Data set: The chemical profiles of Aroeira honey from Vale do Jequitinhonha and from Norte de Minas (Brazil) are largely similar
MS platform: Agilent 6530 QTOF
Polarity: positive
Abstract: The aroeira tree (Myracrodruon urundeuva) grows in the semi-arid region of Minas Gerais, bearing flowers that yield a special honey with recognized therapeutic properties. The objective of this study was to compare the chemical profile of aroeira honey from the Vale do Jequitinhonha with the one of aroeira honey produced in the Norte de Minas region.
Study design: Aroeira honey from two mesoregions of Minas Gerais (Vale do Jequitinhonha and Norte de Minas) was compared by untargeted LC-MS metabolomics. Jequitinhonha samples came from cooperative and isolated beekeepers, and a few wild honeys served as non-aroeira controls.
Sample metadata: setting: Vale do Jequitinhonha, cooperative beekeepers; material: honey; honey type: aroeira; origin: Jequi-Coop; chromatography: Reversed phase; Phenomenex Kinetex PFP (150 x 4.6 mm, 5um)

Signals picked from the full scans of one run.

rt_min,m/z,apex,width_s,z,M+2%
7.97,149.059,2.7e3,6,-,-
7.97,234.045,2.5e3,5,-,-
7.97,371.169,2.0e3,5,-,-
7.97,218.080,1.9e3,5,-,-
7.97,387.162,1.5e3,3,-,-
7.97,285.994,1.1e3,3,-,-
7.97,216.125,1.0e3,8,-,-
7.97,147.043,1.0e3,5,-,-
7.98,108.057,3.9e3,4,-,-
7.98,319.130,3.0e3,19,-,-
7.98,236.130,1.8e3,4,-,-
7.98,138.097,1.1e3,5,-,-
7.99,349.139,3.7e3,7,1,-
7.99,107.050,3.3e3,4,-,-
7.99,365.106,1.7e3,13,-,-
7.99,305.153,1.7e3,6,-,-
7.99,119.048,1.6e3,5,-,-
7.99,229.097,1.5e3,4,-,-
7.99,449.190,1.1e3,4,-,-
7.99,194.118,1.0e3,5,-,-
7.99,188.072,9.9e2,8,-,-
7.99,176.074,9.7e2,3,-,-
8.00,231.121,2.7e3,14,-,-
8.00,360.107,1.8e3,8,-,-
8.00,399.129,1.1e3,6,-,-
8.00,551.232,1.1e3,4,-,-
8.00,140.959,9.4e2,3,-,-
8.00,167.032,1.7e3,13,-,-
8.00,303.145,1.1e3,8,-,-
8.00,126.967,1.1e3,12,-,-
8.00,408.164,1.1e3,4,-,-
8.00,185.112,1.1e3,3,-,-
8.01,323.161,3.1e3,6,1,-
8.01,254.093,3.0e3,4,1,-
8.01,186.149,1.5e3,5,-,-
8.01,158.155,9.2e2,14,-,-
8.03,310.129,2.0e3,9,-,-
8.03,289.092,1.4e3,22,-,-
8.03,499.191,1.0e3,10,-,-
8.04,170.996,1.1e3,23,-,-
8.05,302.196,3.6e3,4,-,-
8.05,309.098,2.9e3,5,-,-
8.05,110.976,2.3e3,16,-,-
8.05,314.161,1.8e3,11,-,-
8.05,244.940,1.6e3,12,-,-
8.05,229.099,1.0e3,3,-,-
8.05,194.115,1.0e3,7,-,-
8.05,228.103,1.3e3,4,-,-
8.06,296.149,1.7e3,13,-,-
8.06,351.081,1.7e3,21,-,-
8.06,165.055,1.2e3,8,-,-
8.06,123.047,9.7e2,4,-,-
8.07,529.202,3.9e3,12,1,-
8.07,258.075,3.1e3,5,-,-
8.07,154.974,1.1e3,7,-,-
8.08,207.032,1.4e3,9,-,-
8.08,150.112,9.6e2,5,-,-
8.10,114.092,3.5e3,24,-,-
8.10,132.081,3.3e3,5,-,-
8.10,241.944,2.5e3,235,-,-
8.10,238.108,1.8e3,4,-,-
8.10,295.110,1.1e3,3,-,-
8.10,122.053,1.0e3,9,-,-
8.11,178.087,1.8e3,4,-,-
8.11,138.061,1.1e3,7,-,-
8.11,216.979,1.0e3,17,-,-
8.11,227.126,2.1e3,5,-,-
8.11,120.954,1.4e3,11,-,-
8.11,152.905,9.7e2,4,-,-
8.11,499.197,9.6e2,3,-,-
8.12,132.044,3.5e3,5,-,-
8.12,223.061,1.2e3,5,-,-
8.12,382.148,1.1e3,4,1,-
8.13,128.143,1.1e3,16,-,-
8.13,234.149,1.0e3,15,-,-
8.14,108.080,1.3e3,4,-,-
8.14,126.968,1.1e3,11,-,-
8.15,337.141,2.6e3,4,-,-
8.15,242.093,2.5e3,4,-,-
8.15,194.119,9.9e2,4,-,-
8.16,331.129,2.7e3,4,-,-
8.16,279.161,1.8e3,19,-,-
8.16,265.023,1.4e3,31,-,-
8.16,315.158,1.0e3,3,-,-
8.16,201.119,1.0e3,7,-,-
8.16,334.103,9.6e2,5,-,-
8.16,257.093,2.7e3,4,-,-
8.16,138.966,1.1e3,7,-,-
8.16,216.124,1.1e3,4,-,-
8.16,126.951,9.4e2,4,-,-
8.17,266.139,3.1e3,5,-,-
8.17,158.060,1.5e3,4,-,-
8.17,146.059,1.1e3,4,-,-
8.18,356.135,1.9e3,4,-,-
8.18,279.156,1.5e3,8,-,-
8.18,150.128,1.0e3,7,-,-
8.19,201.104,2.9e3,4,-,-
8.19,166.959,1.2e3,16,-,-
8.20,327.133,2.6e3,4,1,-
8.20,281.104,1.1e3,5,-,-
8.20,144.981,1.1e3,6,-,-
8.21,565.275,1.4e3,3,-,-
8.22,123.099,1.3e3,17,-,-
8.22,337.142,1.3e3,5,-,-
8.22,144.102,1.1e3,23,-,-
8.22,441.299,9.4e2,9,-,-
8.22,477.822,9.3e2,22,-,-
8.23,371.169,3.5e3,6,1,-
8.23,217.104,1.4e3,23,-,-
8.23,451.171,1.1e3,5,-,-
8.23,441.295,1.1e3,5,-,-
8.24,279.135,1.8e3,4,-,-
8.24,148.076,1.8e3,3,-,-
8.24,149.060,1.3e3,8,-,-
8.24,273.187,9.4e2,6,-,-
8.25,115.930,1.1e3,5,-,-
8.25,151.114,1.0e3,5,-,-
8.25,122.055,9.6e2,8,-,-
8.26,225.111,2.6e3,8,-,-
8.26,332.120,1.9e3,8,-,-
8.26,227.122,1.4e3,8,-,-
8.26,465.187,1.0e3,5,-,-
8.26,258.115,9.8e2,8,-,-
8.27,331.130,3.4e3,6,-,-
8.27,156.080,1.3e3,8,-,-
8.27,368.209,1.3e3,4,-,-
8.27,109.069,9.8e2,4,-,-
8.27,259.114,9.3e2,5,-,-
8.27,165.066,2.4e3,4,-,-
8.28,321.145,3.2e3,6,-,-
8.28,303.136,3.2e3,6,-,-
8.28,276.124,2.4e3,8,-,-
8.28,132.081,1.7e3,7,-,-
8.28,183.098,1.2e3,9,-,-
8.28,128.143,1.2e3,16,-,-
8.28,304.138,1.1e3,4,-,-
8.28,127.071,1.0e3,5,-,-
8.28,147.061,9.3e2,6,-,-
8.29,162.056,2.2e3,4,-,-
8.29,243.942,1.1e3,4,-,-
8.29,373.181,1.1e3,6,-,-
8.29,205.093,1.0e3,5,-,-
8.29,207.111,9.8e2,9,-,-
8.30,218.067,1.6e3,7,-,-
8.30,185.108,1.1e3,15,-,-
8.30,110.070,1.1e3,5,-,-
8.31,290.114,1.6e3,5,-,-
8.31,111.045,1.4e3,12,-,-
8.32,135.044,2.5e3,6,-,-
8.32,230.097,1.0e3,3,-,-
8.33,410.134,1.7e3,5,-,-
8.33,152.903,1.4e3,10,-,-
8.34,208.108,1.7e3,4,-,-
8.34,334.107,1.2e3,24,-,-
8.34,429.243,1.1e3,11,-,-
8.37,329.173,1.4e3,24,-,-
8.37,360.107,1.0e3,19,-,-
8.38,274.109,2.2e3,4,-,-
8.38,129.102,1.4e3,45,-,-
8.38,273.185,9.3e2,7,-,-
8.38,304.130,3.3e3,4,-,-
8.38,216.980,1.1e3,32,-,-
8.38,133.064,9.4e2,6,-,-
8.39,267.121,1.4e3,4,-,-
8.39,127.074,1.2e3,27,-,-
8.39,272.185,1.0e3,6,-,-
8.39,156.077,9.8e2,10,-,-
8.40,179.073,1.0e3,4,-,-
8.41,179.069,1.4e3,10,-,-
8.41,107.087,1.2e3,6,-,-
8.41,140.960,1.1e3,6,-,-
8.41,122.054,9.4e2,3,-,-
8.42,141.958,1.4e3,14,-,-
8.42,242.080,9.5e2,3,-,-
8.43,355.187,2.8e3,5,1,-
8.43,231.123,1.2e3,11,-,-
8.43,108.079,1.2e3,9,-,-
8.43,408.164,1.2e3,4,-,-
8.43,279.135,2.7e3,4,1,-
8.43,365.105,1.0e3,3,-,-
8.44,321.126,2.9e3,5,-,-
8.44,283.176,2.5e3,4,-,-
8.44,400.150,1.3e3,4,-,-
8.44,390.183,9.3e2,6,-,-
8.45,161.060,1.6e3,10,-,-
8.45,105.033,1.4e3,11,-,-
8.45,289.093,1.4e3,5,-,-
8.45,509.172,1.3e3,2,-,-
8.45,126.949,1.1e3,5,-,-
8.45,347.125,1.1e3,2,-,-
8.45,158.995,1.1e3,3,-,-
8.45,123.115,9.9e2,3,-,-
8.46,105.070,2.0e3,7,-,-
8.47,509.180,1.7e3,3,-,-
8.47,123.118,1.1e3,6,-,-
8.48,499.143,2.8e3,4,1,-
8.48,149.060,1.6e3,8,-,-
8.48,441.799,1.4e3,7,-,-
8.49,507.266,1.7e3,5,-,-
8.49,123.101,1.5e3,19,-,-
8.49,194.119,1.1e3,14,-,-
8.49,138.964,1.3e3,59,-,-
8.49,134.893,1.3e3,15,-,-
8.49,124.039,9.8e2,6,-,-
8.50,137.060,1.7e3,6,-,-
8.50,116.071,1.7e3,5,-,-
8.50,279.159,1.3e3,5,-,-
8.52,317.114,3.5e3,6,-,-
8.52,391.182,1.1e3,10,-,-
8.52,136.077,1.0e3,10,-,-
8.52,333.145,1.0e3,4,-,-
8.52,365.110,9.6e2,3,-,-
8.53,391.288,2.0e3,7,-,-
8.53,111.044,1.2e3,11,-,-
8.53,441.297,1.0e3,17,-,-
8.54,116.931,1.2e3,39,-,-
8.54,108.082,1.2e3,5,-,-
8.54,136.112,1.1e3,13,-,-
8.54,122.056,1.0e3,6,-,-
8.54,325.120,2.9e3,4,-,-
8.54,324.146,2.0e3,4,-,-
8.54,171.055,1.7e3,3,-,-
8.54,326.123,1.1e3,5,-,-
8.54,116.934,1.1e3,8,-,-
8.54,241.098,9.9e2,4,-,-
8.55,120.906,1.1e3,14,-,-
8.55,419.321,9.8e2,4,-,-
8.56,169.077,1.8e3,4,-,-
8.56,128.050,1.3e3,5,-,-
8.56,126.949,1.2e3,4,-,-
8.57,122.969,1.5e3,38,-,-
8.57,335.169,1.2e3,4,-,-
8.57,214.087,9.8e2,3,-,-
8.58,275.049,2.1e3,13,-,-
8.58,342.155,1.1e3,6,-,-
8.58,135.081,1.0e3,12,-,-
8.59,479.164,1.5e3,4,-,-
8.59,127.075,1.3e3,2,-,-
8.59,120.954,1.3e3,21,-,-
8.59,538.152,1.2e3,4,-,-
8.60,551.231,3.2e3,3,-,-
8.60,227.080,3.2e3,5,-,-
8.60,161.107,2.5e3,5,-,-
8.60,116.059,1.8e3,4,-,-
8.60,265.025,1.3e3,11,-,-
8.60,108.078,1.1e3,5,-,-
8.60,157.077,9.2e2,9,-,-
8.61,375.157,1.3e3,8,-,-
8.61,405.158,1.3e3,4,-,-
8.61,444.186,1.1e3,4,-,-
8.61,145.121,1.0e3,6,-,-
8.62,289.118,3.7e3,5,-,-
8.62,294.995,1.3e3,4,-,-
8.62,447.136,1.2e3,4,-,-
8.62,465.191,1.2e3,5,-,-
8.62,261.042,1.1e3,7,-,-
8.62,425.142,1.0e3,4,-,-
8.63,241.091,1.1e3,5,-,-
8.64,297.031,1.3e3,11,-,-
8.65,349.098,1.3e3,32,-,-
8.65,533.216,1.2e3,5,-,-
8.65,103.055,1.2e3,6,-,-
8.65,335.097,1.0e3,5,-,-
8.65,267.064,9.8e2,18,-,-
8.65,244.097,1.9e3,4,-,-
8.65,533.222,1.4e3,5,-,-
8.66,317.114,2.7e3,6,1,-
8.66,170.995,9.7e2,18,-,-
8.67,406.138,1.4e3,4,-,-
8.67,301.196,1.1e3,4,-,-
8.68,385.158,2.8e3,5,1,-
8.68,109.076,1.1e3,10,-,-
8.69,207.033,1.1e3,6,-,-
8.69,365.105,1.0e3,8,-,-
8.69,399.126,1.0e3,7,-,-
8.69,340.165,9.5e2,6,-,-
8.69,345.046,9.2e2,7,-,-
8.70,280.146,1.9e3,5,-,-
8.70,405.163,1.3e3,4,-,-
8.70,293.150,1.2e3,4,-,-
8.70,216.122,9.7e2,9,-,-
8.70,347.125,2.0e3,25,-,-
8.70,279.161,1.6e3,17,-,-
8.70,137.060,1.1e3,5,-,-
8.70,194.120,1.0e3,4,-,-
8.70,243.087,9.7e2,5,-,-
8.71,256.109,1.7e3,4,-,-
8.71,254.091,1.0e3,5,-,-
8.71,134.893,1.0e3,5,-,-
8.71,114.950,1.0e3,9,-,-
8.72,304.130,1.8e3,4,-,-
8.72,287.105,1.3e3,10,-,-
8.72,201.126,1.0e3,2,-,-
8.72,128.142,9.5e2,7,-,-
8.73,158.060,2.0e3,5,-,-
8.73,353.303,1.2e3,9,-,-
8.73,347.089,1.0e3,5,-,-
8.74,329.172,2.3e3,19,-,-
8.74,123.099,2.0e3,12,-,-
8.74,273.187,1.5e3,4,-,-
8.74,229.068,1.3e3,6,-,-
8.74,122.966,1.2e3,5,-,-
8.75,161.059,2.4e3,6,-,-
8.75,149.059,2.2e3,9,-,-
8.75,391.285,2.0e3,21,-,-
8.75,315.156,1.9e3,16,-,-
8.75,138.968,1.4e3,3,-,-
8.75,124.040,1.1e3,3,-,-
8.76,373.182,3.1e3,4,-,-
8.76,365.168,1.0e3,6,-,-
8.76,211.088,1.6e3,5,-,-
8.76,271.109,1.5e3,6,-,-
8.76,166.959,1.0e3,5,-,-
8.76,382.149,9.5e2,42,-,-
8.77,155.154,3.4e3,15,-,-
8.78,126.968,1.2e3,6,-,-
8.78,144.101,1.0e3,3,-,-
8.79,263.141,1.9e3,7,-,-
8.79,139.076,1.2e3,8,-,-
8.80,355.074,1.0e3,4,-,-
8.81,499.144,2.6e3,4,-,-
8.81,108.081,1.7e3,31,-,-
8.81,141.959,1.1e3,22,-,-
8.81,234.149,1.1e3,17,-,-
8.81,376.103,9.5e2,4,-,-
8.82,157.123,9.9e2,3,-,-
8.83,151.112,2.5e3,4,-,-
8.83,109.102,2.2e3,16,-,-
8.83,127.074,1.1e3,6,-,-
8.83,127.039,1.1e3,16,-,-
8.83,245.100,1.0e3,10,-,-
8.84,169.123,2.8e3,4,-,-
8.84,243.092,2.8e3,5,-,-
8.84,123.117,2.3e3,5,-,-
8.84,279.067,2.2e3,3,-,-
8.84,376.196,1.6e3,5,-,-
8.84,123.099,1.5e3,3,-,-
8.84,211.150,1.5e3,3,-,-
8.84,273.117,1.4e3,4,-,-
8.84,317.117,1.2e3,6,-,-
8.84,305.070,1.1e3,3,-,-
8.84,187.136,9.9e2,5,-,-
8.84,441.802,9.6e2,11,-,-
8.85,107.085,1.2e3,4,-,-
8.86,209.115,3.4e3,6,-,-
8.86,211.145,1.2e3,6,-,-
8.86,394.302,1.1e3,9,-,-
8.86,325.270,1.1e3,9,-,-
8.86,407.138,1.0e3,7,-,-
8.86,129.103,1.5e3,7,-,-
8.86,345.040,1.2e3,6,-,-
8.86,216.125,9.9e2,7,-,-
8.86,219.112,9.9e2,5,-,-
8.87,275.125,1.4e3,2,-,-
8.87,135.080,1.1e3,10,-,-
8.88,121.064,3.7e3,10,-,-
8.88,159.040,3.0e3,5,-,-
8.88,264.981,2.6e3,5,1,32
8.88,118.981,2.4e3,5,-,-
8.88,205.032,2.3e3,5,-,-
8.88,393.297,2.0e3,30,-,-
8.88,567.118,1.7e3,3,-,-
8.88,365.106,1.6e3,9,-,-
8.88,943.991,1.4e3,10,-,-
8.88,156.032,1.3e3,4,-,-
8.88,193.018,1.2e3,6,-,-
8.88,401.072,1.2e3,5,-,-
8.88,207.031,1.1e3,11,-,-
8.88,538.137,1.1e3,2,-,-
8.88,313.171,9.3e2,12,-,-
8.89,184.028,3.6e3,4,2,-
8.89,208.990,2.7e3,6,-,-
8.89,300.979,2.3e3,5,-,-
8.89,253.030,2.2e3,5,-,-
8.89,223.002,1.8e3,7,-,-
8.89,403.072,1.8e3,4,-,-
8.89,401.030,1.7e3,3,-,-
8.89,225.035,1.5e3,6,-,-
8.89,369.082,1.4e3,4,-,-
8.89,441.296,1.4e3,7,-,-
8.89,607.111,1.3e3,3,-,-
8.89,273.114,1.1e3,5,-,-
8.89,431.070,1.1e3,3,-,-
8.89,385.108,1.1e3,3,-,-
8.89,255.114,1.0e3,8,-,-
8.89,166.120,9.9e2,5,-,-
8.90,170.030,3.7e3,4,2,-
8.90,238.980,2.5e3,5,-,-
8.90,254.952,2.1e3,5,-,-
8.90,425.055,1.9e3,3,-,-
8.90,119.049,9.6e2,11,-,-
8.90,148.989,9.3e2,6,-,-
8.91,135.044,2.8e3,7,-,-
8.91,236.984,2.6e3,2,-,-
8.91,535.235,2.1e3,4,1,-
8.91,455.153,1.8e3,6,-,-
8.91,265.024,1.3e3,31,-,-
8.91,105.041,1.3e3,5,-,-
8.91,256.952,1.2e3,4,-,-
8.91,414.168,1.0e3,3,-,-
